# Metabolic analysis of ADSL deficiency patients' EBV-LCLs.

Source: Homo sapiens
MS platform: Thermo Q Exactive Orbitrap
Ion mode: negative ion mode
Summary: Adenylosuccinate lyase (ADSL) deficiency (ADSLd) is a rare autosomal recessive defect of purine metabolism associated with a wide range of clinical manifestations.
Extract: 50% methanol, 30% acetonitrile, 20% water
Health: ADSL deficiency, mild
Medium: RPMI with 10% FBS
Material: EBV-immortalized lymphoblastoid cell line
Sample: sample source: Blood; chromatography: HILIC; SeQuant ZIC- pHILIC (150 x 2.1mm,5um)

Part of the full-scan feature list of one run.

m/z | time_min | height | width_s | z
93.035 | 0.16 | 4.0e6 | 34 | -
87.045 | 0.29 | 1.4e6 | 27 | -
84.009 | 0.31 | 8.3e5 | 16 | -
84.009 | 0.50 | 7.6e5 | 8 | -
94.981 | 0.58 | 5.3e6 | 44 | -
87.045 | 0.75 | 1.4e6 | 14 | -
87.045 | 0.90 | 1.3e6 | 6 | -
94.981 | 0.92 | 5.5e6 | 10 | -
93.035 | 1.07 | 3.8e6 | 11 | -
84.009 | 1.11 | 7.8e5 | 41 | -
788.547 | 1.24 | 3.0e6 | 9 | 1
885.552 | 1.24 | 2.4e6 | 9 | 1
747.520 | 1.24 | 2.0e6 | 10 | 1
887.567 | 1.24 | 1.7e6 | 9 | 1
836.545 | 1.24 | 1.2e6 | 9 | 1
760.515 | 1.24 | 1.0e6 | 10 | 1
473.283 | 1.24 | 1.0e6 | 9 | 1
834.531 | 1.24 | 9.9e5 | 10 | 1
786.531 | 1.24 | 9.1e5 | 9 | 1
861.552 | 1.24 | 8.9e5 | 10 | 1
883.537 | 1.24 | 7.4e5 | 9 | 1
100.986 | 1.26 | 1.4e6 | 7 | -
293.180 | 1.28 | 1.6e7 | 10 | 1
339.200 | 1.28 | 3.2e6 | 9 | 1
337.206 | 1.28 | 1.8e6 | 10 | 1
381.232 | 1.28 | 1.1e6 | 11 | 1
321.211 | 1.28 | 1.1e6 | 10 | 1
397.227 | 1.28 | 1.0e6 | 10 | 1
265.148 | 1.30 | 6.2e7 | 9 | 1
311.169 | 1.30 | 5.3e6 | 9 | 1
325.185 | 1.30 | 4.5e6 | 10 | 1
309.175 | 1.30 | 3.2e6 | 10 | 1
101.061 | 1.30 | 2.4e6 | 6 | -
115.077 | 1.30 | 1.9e6 | 6 | -
353.201 | 1.30 | 1.8e6 | 10 | 1
297.153 | 1.30 | 1.8e6 | 10 | 1
742.541 | 1.30 | 9.7e5 | 16 | 1
746.514 | 1.30 | 7.5e5 | 14 | -
283.265 | 1.32 | 6.5e6 | 11 | 1
640.401 | 1.32 | 6.4e6 | 9 | 1
668.433 | 1.32 | 1.1e6 | 9 | 1
536.506 | 1.32 | 7.4e5 | 14 | 1
255.233 | 1.34 | 9.3e6 | 11 | 1
792.541 | 1.34 | 3.3e6 | 20 | 1
303.145 | 1.34 | 2.7e6 | 9 | 1
846.589 | 1.34 | 2.2e6 | 20 | 1
818.558 | 1.34 | 1.7e6 | 17 | 1
281.249 | 1.34 | 1.6e6 | 16 | 1
744.556 | 1.34 | 7.5e5 | 24 | 1
241.218 | 1.34 | 7.4e5 | 10 | 1
277.145 | 1.36 | 5.8e6 | 7 | 1
820.573 | 1.36 | 4.9e6 | 20 | 1
794.556 | 1.36 | 1.5e6 | 21 | 1
766.525 | 1.36 | 1.2e6 | 16 | -
227.202 | 1.36 | 1.2e6 | 11 | 1
374.245 | 1.39 | 9.3e7 | 14 | 1
436.246 | 1.39 | 7.2e6 | 15 | 1
199.170 | 1.39 | 1.8e6 | 9 | 1
390.241 | 1.39 | 7.3e5 | 12 | 1
749.499 | 1.41 | 3.9e6 | 12 | 1
395.244 | 1.43 | 1.2e6 | 11 | 1
333.092 | 1.49 | 1.7e7 | 7 | 1
192.049 | 1.49 | 7.9e6 | 7 | 1
289.102 | 1.49 | 1.5e6 | 7 | 1
242.176 | 1.53 | 1.1e6 | 6 | 1
129.092 | 1.59 | 9.1e5 | 78 | -
237.125 | 1.61 | 7.4e6 | 10 | 1
202.109 | 1.63 | 3.6e6 | 4 | -
115.077 | 1.63 | 2.1e6 | 55 | -
129.056 | 1.63 | 1.5e6 | 6 | 1
190.054 | 1.66 | 6.1e6 | 5 | 1
135.045 | 1.66 | 1.1e6 | 5 | -
192.067 | 1.66 | 9.1e5 | 5 | -
178.051 | 1.66 | 7.2e5 | 6 | -
84.009 | 1.70 | 1.0e6 | 118 | -
94.981 | 1.72 | 5.6e6 | 44 | -
169.098 | 1.72 | 2.5e6 | 19 | 1
102.056 | 1.72 | 8.2e5 | 30 | -
218.103 | 1.74 | 3.9e6 | 10 | 1
87.045 | 1.76 | 1.5e6 | 59 | -
121.030 | 1.76 | 1.1e6 | 30 | -
100.986 | 1.78 | 2.1e6 | 44 | -
437.240 | 1.84 | 9.6e5 | 31 | -
93.035 | 1.86 | 3.4e6 | 13 | -
75.009 | 1.86 | 2.0e6 | 5 | -
87.045 | 1.97 | 1.3e6 | 5 | -
75.009 | 1.99 | 6.4e7 | 5 | -
75.009 | 2.03 | 8.6e7 | 12 | -
87.045 | 2.07 | 1.4e6 | 10 | -
143.108 | 2.07 | 1.3e6 | 16 | -
76.012 | 2.09 | 2.0e6 | 12 | -
75.009 | 2.11 | 8.0e7 | 7 | 1
76.012 | 2.18 | 2.1e6 | 4 | -
143.108 | 2.26 | 1.3e6 | 7 | -
121.030 | 2.28 | 1.1e6 | 11 | -
129.092 | 2.28 | 7.2e5 | 16 | -
75.009 | 2.30 | 9.4e7 | 9 | 1
190.054 | 2.30 | 1.5e6 | 7 | -
91.022 | 2.32 | 2.2e6 | 5 | -
172.958 | 2.32 | 1.4e6 | 44 | -
